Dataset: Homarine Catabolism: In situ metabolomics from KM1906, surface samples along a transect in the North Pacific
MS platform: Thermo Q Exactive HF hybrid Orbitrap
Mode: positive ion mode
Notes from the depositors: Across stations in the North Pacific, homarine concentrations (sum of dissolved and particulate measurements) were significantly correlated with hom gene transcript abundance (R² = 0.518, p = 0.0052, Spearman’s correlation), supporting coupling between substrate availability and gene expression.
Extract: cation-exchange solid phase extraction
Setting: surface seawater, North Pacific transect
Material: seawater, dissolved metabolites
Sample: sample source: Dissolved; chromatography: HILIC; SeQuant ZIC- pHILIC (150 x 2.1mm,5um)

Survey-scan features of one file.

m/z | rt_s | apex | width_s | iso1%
432.239 | 205 | 1.5e4 | 11 | -
228.123 | 205 | 1.5e4 | 11 | -
521.359 | 206 | 1.9e4 | 12 | -
173.129 | 206 | 1.8e4 | 12 | -
208.935 | 206 | 1.6e4 | 40 | -
151.050 | 207 | 3.2e4 | 19 | -
251.985 | 207 | 1.5e4 | 24 | -
149.071 | 207 | 1.5e4 | 20 | -
318.301 | 207 | 1.5e4 | 11 | -
185.092 | 208 | 4.0e4 | 19 | -
151.058 | 208 | 1.8e4 | 43 | -
152.034 | 208 | 1.5e4 | 22 | -
126.055 | 209 | 5.1e4 | 12 | -
356.280 | 209 | 1.9e4 | 25 | -
425.267 | 209 | 1.6e4 | 9 | -
186.185 | 210 | 2.1e4 | 43 | -
155.118 | 210 | 1.8e4 | 47 | -
330.264 | 212 | 1.7e4 | 11 | -
171.102 | 212 | 1.5e4 | 21 | -
150.113 | 213 | 5.9e4 | 23 | -
141.038 | 213 | 5.6e4 | 19 | -
126.055 | 213 | 5.0e4 | 12 | -
552.872 | 213 | 1.5e4 | 9 | -
181.015 | 214 | 1.8e4 | 20 | -
122.043 | 215 | 2.9e4 | 26 | -
358.234 | 215 | 2.1e4 | 8 | -
155.107 | 215 | 1.9e4 | 17 | -
316.285 | 215 | 1.8e4 | 20 | -
288.253 | 215 | 1.6e4 | 10 | -
130.006 | 216 | 2.3e4 | 21 | -
174.074 | 216 | 2.0e4 | 19 | -
208.170 | 216 | 1.9e4 | 30 | -
227.300 | 216 | 1.7e4 | 21 | -
128.071 | 217 | 2.5e4 | 52 | -
157.097 | 217 | 2.3e4 | 104 | -
154.086 | 217 | 2.3e4 | 54 | -
154.050 | 217 | 2.3e4 | 41 | -
190.061 | 217 | 1.9e4 | 50 | -
65.027 | 217 | 1.8e4 | 71 | -
493.328 | 217 | 1.7e4 | 5 | -
162.076 | 218 | 2.4e4 | 28 | -
432.238 | 218 | 1.8e4 | 8 | -
112.062 | 219 | 8.4e4 | 16 | -
222.113 | 219 | 2.6e4 | 33 | -
77.039 | 219 | 2.3e4 | 28 | -
199.054 | 219 | 1.8e4 | 20 | -
85.051 | 219 | 1.6e4 | 6 | -
184.133 | 219 | 1.5e4 | 7 | -
88.096 | 220 | 2.2e4 | 52 | -
438.379 | 220 | 1.7e4 | 37 | -
334.311 | 220 | 1.6e4 | 11 | -
273.976 | 221 | 2.6e4 | 13 | -
126.092 | 221 | 2.0e4 | 6 | -
73.065 | 221 | 1.6e4 | 8 | -
141.983 | 221 | 1.6e4 | 7 | -
88.022 | 221 | 1.5e4 | 7 | -
315.002 | 222 | 3.1e4 | 14 | -
134.071 | 222 | 1.7e4 | 19 | -
89.060 | 222 | 1.6e4 | 10 | -
411.109 | 223 | 4.6e4 | 18 | -
189.014 | 223 | 2.0e4 | 10 | -
144.081 | 223 | 1.8e4 | 11 | -
213.077 | 223 | 1.7e4 | 11 | -
338.056 | 223 | 1.7e4 | 12 | -
227.201 | 223 | 1.7e4 | 39 | -
141.066 | 223 | 1.5e4 | 15 | -
107.086 | 223 | 1.5e4 | 10 | -
127.050 | 224 | 6.0e4 | 22 | -
102.055 | 224 | 2.2e4 | 32 | -
164.054 | 224 | 2.0e4 | 13 | -
167.032 | 224 | 1.9e4 | 10 | -
111.081 | 224 | 1.5e4 | 10 | -
366.051 | 225 | 5.0e4 | 24 | -
229.118 | 225 | 2.3e4 | 23 | -
320.128 | 225 | 2.2e4 | 12 | -
253.061 | 225 | 2.0e4 | 9 | -
318.301 | 225 | 2.0e4 | 60 | -
106.066 | 225 | 1.8e4 | 19 | -
160.133 | 225 | 1.6e4 | 10 | -
358.234 | 225 | 1.5e4 | 12 | -
93.045 | 225 | 5.3e4 | 40 | -
145.097 | 225 | 2.6e4 | 36 | -
204.066 | 225 | 2.4e4 | 21 | -
246.134 | 225 | 2.3e4 | 32 | -
233.186 | 225 | 2.0e4 | 38 | -
230.045 | 225 | 1.9e4 | 41 | -
190.964 | 226 | 9.2e4 | 20 | -
225.135 | 226 | 2.2e4 | 86 | -
109.076 | 226 | 2.1e4 | 46 | -
227.300 | 226 | 2.0e4 | 9 | -
306.181 | 226 | 1.7e4 | 8 | -
99.068 | 227 | 5.9e4 | 23 | -
84.045 | 227 | 2.2e4 | 55 | -
227.296 | 227 | 2.0e4 | 32 | -
133.076 | 227 | 1.6e4 | 22 | -
140.054 | 228 | 2.5e4 | 33 | -
209.013 | 228 | 2.3e4 | 111 | -
198.113 | 228 | 1.7e4 | 17 | -
257.056 | 228 | 1.6e4 | 19 | -
161.005 | 229 | 8.1e4 | 22 | -
180.029 | 229 | 1.9e4 | 17 | -
394.353 | 229 | 1.7e4 | 6 | -
356.280 | 229 | 1.6e4 | 16 | -
460.270 | 229 | 1.5e4 | 36 | -
153.066 | 229 | 1.5e4 | 10 | -
136.039 | 230 | 7.3e4 | 20 | -
242.045 | 230 | 1.9e4 | 26 | -
447.347 | 230 | 1.5e4 | 37 | -
316.188 | 230 | 1.5e4 | 12 | -
125.037 | 231 | 4.7e4 | 12 | -
159.999 | 231 | 4.3e4 | 21 | -
216.095 | 231 | 3.7e4 | 64 | -
97.065 | 231 | 2.3e4 | 100 | -
68.050 | 231 | 2.2e4 | 33 | -
148.039 | 231 | 2.2e4 | 61 | -
95.019 | 231 | 2.1e4 | 31 | -
273.254 | 231 | 1.9e4 | 81 | -
371.327 | 231 | 1.7e4 | 7 | -
297.042 | 231 | 1.7e4 | 10 | -
228.123 | 231 | 1.6e4 | 38 | -
165.066 | 232 | 6.2e4 | 33 | -
230.248 | 232 | 5.8e4 | 249 | -
474.894 | 232 | 3.1e4 | 55 | -
153.077 | 232 | 1.9e4 | 32 | -
156.029 | 232 | 1.8e4 | 20 | -
322.910 | 232 | 1.8e4 | 13 | -
117.139 | 232 | 1.6e4 | 61 | -
208.170 | 232 | 1.6e4 | 6 | -
316.285 | 232 | 1.5e4 | 10 | -
177.066 | 233 | 4.6e4 | 35 | -
111.064 | 233 | 2.8e4 | 31 | -
185.184 | 233 | 1.5e4 | 11 | -
437.346 | 233 | 1.5e4 | 6 | -
240.066 | 234 | 3.0e4 | 30 | -
281.926 | 234 | 2.7e4 | 16 | -
158.081 | 234 | 2.1e4 | 54 | -
140.082 | 234 | 2.1e4 | 4 | -
79.042 | 234 | 1.5e4 | 17 | -
166.050 | 235 | 7.3e4 | 42 | -
118.123 | 235 | 6.3e4 | 40 | -
374.020 | 235 | 2.2e4 | 31 | -
432.239 | 235 | 2.0e4 | 15 | -
180.102 | 235 | 1.6e4 | 16 | -
101.060 | 235 | 1.6e4 | 6 | -
213.093 | 235 | 1.6e4 | 19 | -
229.061 | 235 | 1.6e4 | 46 | -
175.050 | 236 | 6.5e4 | 58 | -
182.118 | 236 | 3.3e4 | 12 | -
157.170 | 236 | 1.9e4 | 44 | -
218.211 | 236 | 1.6e4 | 35 | -
117.041 | 236 | 1.6e4 | 20 | -
162.066 | 237 | 5.2e4 | 53 | -
160.097 | 237 | 3.1e4 | 28 | -
119.061 | 237 | 3.0e4 | 32 | -
340.348 | 237 | 1.5e4 | 16 | -
88.096 | 238 | 1.9e4 | 49 | -
141.114 | 239 | 8.8e4 | 38 | -
552.872 | 239 | 1.7e4 | 17 | -
424.364 | 239 | 1.7e4 | 10 | -
166.086 | 239 | 1.7e4 | 13 | -
343.154 | 239 | 1.6e4 | 28 | -
192.123 | 239 | 1.5e4 | 10 | -
162.055 | 240 | 2.4e4 | 38 | -
391.961 | 240 | 2.1e4 | 160 | -
210.029 | 240 | 1.6e4 | 17 | -
416.374 | 240 | 1.5e4 | 62 | -
160.023 | 240 | 1.5e4 | 30 | -
202.032 | 240 | 1.5e4 | 20 | -
113.060 | 241 | 1.7e4 | 24 | -
382.877 | 241 | 1.6e4 | 73 | -
89.080 | 242 | 7.1e4 | 18 | -
84.058 | 242 | 3.1e4 | 15 | -
180.066 | 242 | 2.5e4 | 53 | -
168.946 | 242 | 2.1e4 | 83 | -
709.516 | 242 | 2.1e4 | 87 | -
124.112 | 243 | 2.3e4 | 100 | -
383.114 | 243 | 2.2e4 | 16 | -
399.891 | 243 | 1.9e4 | 24 | -
246.243 | 243 | 1.8e4 | 57 | -
140.045 | 243 | 1.8e4 | 35 | -
105.034 | 243 | 1.6e4 | 27 | -
319.055 | 243 | 1.5e4 | 20 | -
191.045 | 244 | 2.7e4 | 45 | -
286.213 | 244 | 2.5e4 | 184 | -
141.983 | 244 | 1.8e4 | 22 | -
438.379 | 245 | 2.0e4 | 67 | -
401.887 | 245 | 1.9e4 | 37 | -
278.212 | 245 | 1.7e4 | 44 | -
202.217 | 245 | 1.6e4 | 12 | -
663.454 | 245 | 1.5e4 | 21 | -
338.056 | 246 | 3.2e4 | 11 | -
181.015 | 246 | 1.5e4 | 20 | -
356.280 | 247 | 1.6e4 | 39 | -
302.306 | 247 | 1.5e4 | 22 | -
202.144 | 248 | 1.7e4 | 24 | -
198.149 | 248 | 1.5e4 | 15 | -
189.149 | 248 | 1.5e4 | 31 | -
104.037 | 249 | 1.6e4 | 66 | -
322.910 | 250 | 2.0e4 | 8 | -
94.029 | 250 | 1.9e4 | 24 | -
